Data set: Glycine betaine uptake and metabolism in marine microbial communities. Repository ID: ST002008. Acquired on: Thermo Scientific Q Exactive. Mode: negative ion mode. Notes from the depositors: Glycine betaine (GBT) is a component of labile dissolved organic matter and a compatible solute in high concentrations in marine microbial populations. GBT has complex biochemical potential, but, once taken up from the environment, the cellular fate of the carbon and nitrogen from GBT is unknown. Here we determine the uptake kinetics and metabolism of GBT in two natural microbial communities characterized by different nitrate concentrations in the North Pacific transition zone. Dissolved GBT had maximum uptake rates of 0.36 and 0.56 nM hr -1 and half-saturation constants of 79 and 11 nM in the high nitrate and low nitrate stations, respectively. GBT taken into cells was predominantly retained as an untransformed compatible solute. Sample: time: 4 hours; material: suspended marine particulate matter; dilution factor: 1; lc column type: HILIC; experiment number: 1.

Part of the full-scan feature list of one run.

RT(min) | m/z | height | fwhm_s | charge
2.01 | 96.0556 | 1.9e5 | 12 | -
2.01 | 110.0348 | 1.7e5 | 11 | -
2.01 | 149.0459 | 1.2e5 | 8 | -
2.02 | 61.0269 | 3.2e5 | 25 | -
2.02 | 146.0238 | 1.1e5 | 9 | -
2.04 | 118.0400 | 4.8e5 | 6 | -
2.04 | 171.0668 | 4.5e5 | 12 | -
2.04 | 136.0506 | 4.1e5 | 11 | -
2.04 | 157.0512 | 3.9e5 | 13 | -
2.04 | 186.0780 | 3.7e5 | 7 | -
2.04 | 107.0240 | 2.5e5 | 9 | -
2.04 | 61.0170 | 2.0e5 | 5 | -
2.04 | 175.0619 | 1.7e5 | 11 | -
2.04 | 114.0185 | 1.7e5 | 20 | -
2.04 | 162.0665 | 1.6e5 | 10 | -
2.04 | 267.1603 | 1.0e5 | 4 | -
2.05 | 185.1542 | 3.6e5 | 8 | -
2.05 | 187.1335 | 2.6e5 | 7 | -
2.07 | 228.0854 | 1.8e5 | 7 | -
2.07 | 141.0004 | 1.3e5 | 35 | -
2.10 | 60.9799 | 3.9e5 | 3 | -
2.10 | 253.1447 | 2.6e5 | 10 | -
2.10 | 311.1688 | 1.3e5 | 10 | -
2.12 | 108.0555 | 1.9e5 | 12 | -
2.12 | 154.0866 | 1.4e5 | 23 | -
2.13 | 173.1177 | 5.3e5 | 7 | -
2.15 | 400.8682 | 1.3e5 | 7 | -
2.17 | 146.0239 | 1.3e5 | 7 | -
2.18 | 60.9789 | 2.5e5 | 9 | -
2.18 | 87.0076 | 8.6e4 | 4 | -
2.20 | 165.0186 | 1.8e5 | 14 | -
2.20 | 166.9568 | 8.8e4 | 12 | -
2.21 | 92.0243 | 3.8e5 | 5 | -
2.21 | 336.3276 | 1.2e5 | 32 | -
2.21 | 227.2013 | 1.1e5 | 10 | -
2.23 | 133.0510 | 6.5e5 | 3 | -
2.23 | 159.0669 | 5.7e5 | 6 | -
2.23 | 148.0508 | 5.4e5 | 3 | -
2.23 | 134.0351 | 4.7e5 | 5 | -
2.23 | 163.0617 | 4.2e5 | 7 | -
2.23 | 123.0554 | 4.1e5 | 13 | -
2.23 | 150.0665 | 4.0e5 | 3 | -
2.23 | 61.0269 | 2.8e5 | 28 | -
2.25 | 92.0494 | 1.5e5 | 21 | -
2.25 | 199.1335 | 1.2e5 | 6 | -
2.25 | 138.9095 | 1.0e5 | 5 | -
2.26 | 159.1019 | 2.3e5 | 10 | -
2.28 | 235.1703 | 3.2e5 | 11 | -
2.28 | 60.9787 | 2.9e5 | 13 | -
2.30 | 112.9845 | 3.6e5 | 8 | -
2.30 | 207.0118 | 1.9e5 | 7 | -
2.30 | 143.9148 | 1.3e5 | 17 | -
2.31 | 61.0170 | 2.2e5 | 23 | -
2.33 | 134.0350 | 4.1e5 | 12 | -
2.33 | 122.0349 | 3.8e5 | 12 | -
2.33 | 148.0507 | 3.7e5 | 9 | -
2.33 | 81.0446 | 3.4e5 | 12 | -
2.33 | 99.0188 | 3.3e5 | 6 | -
2.33 | 124.0506 | 2.9e5 | 7 | -
2.33 | 61.0061 | 2.7e5 | 22 | -
2.33 | 95.0239 | 2.7e5 | 12 | -
2.33 | 114.0185 | 1.7e5 | 20 | -
2.33 | 146.0238 | 1.3e5 | 19 | -
2.36 | 120.0556 | 6.7e5 | 7 | -
2.36 | 109.9410 | 1.1e5 | 11 | -
2.38 | 171.0668 | 6.3e5 | 5 | -
2.38 | 105.0447 | 6.1e5 | 8 | -
2.38 | 118.0400 | 6.0e5 | 7 | -
2.38 | 130.0401 | 5.4e5 | 5 | -
2.38 | 133.0510 | 5.3e5 | 8 | -
2.38 | 172.0622 | 3.1e5 | 8 | -
2.38 | 215.1650 | 1.7e5 | 10 | -
2.38 | 60.9668 | 1.5e5 | 13 | -
2.38 | 115.0390 | 1.0e5 | 8 | -
2.39 | 146.9651 | 1.4e5 | 37 | -
2.39 | 76.9688 | 1.3e5 | 9 | -
2.39 | 117.0183 | 1.0e5 | 9 | -
2.41 | 65.0134 | 4.0e5 | 5 | -
2.41 | 199.0066 | 2.8e5 | 7 | -
2.41 | 185.1178 | 1.4e5 | 17 | -
2.42 | 154.0865 | 1.1e5 | 7 | -
2.44 | 137.0234 | 2.0e5 | 8 | -
2.44 | 325.1855 | 1.3e5 | 22 | -
2.46 | 61.0036 | 5.5e5 | 3 | -
2.46 | 145.0861 | 4.2e5 | 7 | -
2.46 | 180.0329 | 3.1e5 | 7 | -
2.46 | 148.0697 | 1.3e5 | 13 | -
2.46 | 149.0761 | 1.2e5 | 8 | -
2.46 | 112.9981 | 1.2e5 | 32 | -
2.46 | 143.9146 | 8.3e4 | 8 | -
2.47 | 227.2013 | 9.8e4 | 6 | -
2.49 | 96.0080 | 9.5e4 | 9 | -
2.50 | 61.9982 | 2.3e5 | 16 | -
2.50 | 179.0343 | 1.9e5 | 6 | -
2.50 | 166.9566 | 1.3e5 | 13 | -
2.50 | 281.2486 | 9.6e4 | 8 | -
2.52 | 138.0187 | 2.2e5 | 20 | -
2.52 | 129.0547 | 1.8e5 | 8 | -
2.52 | 100.0393 | 9.8e4 | 6 | -
2.53 | 61.0015 | 6.6e5 | 8 | -
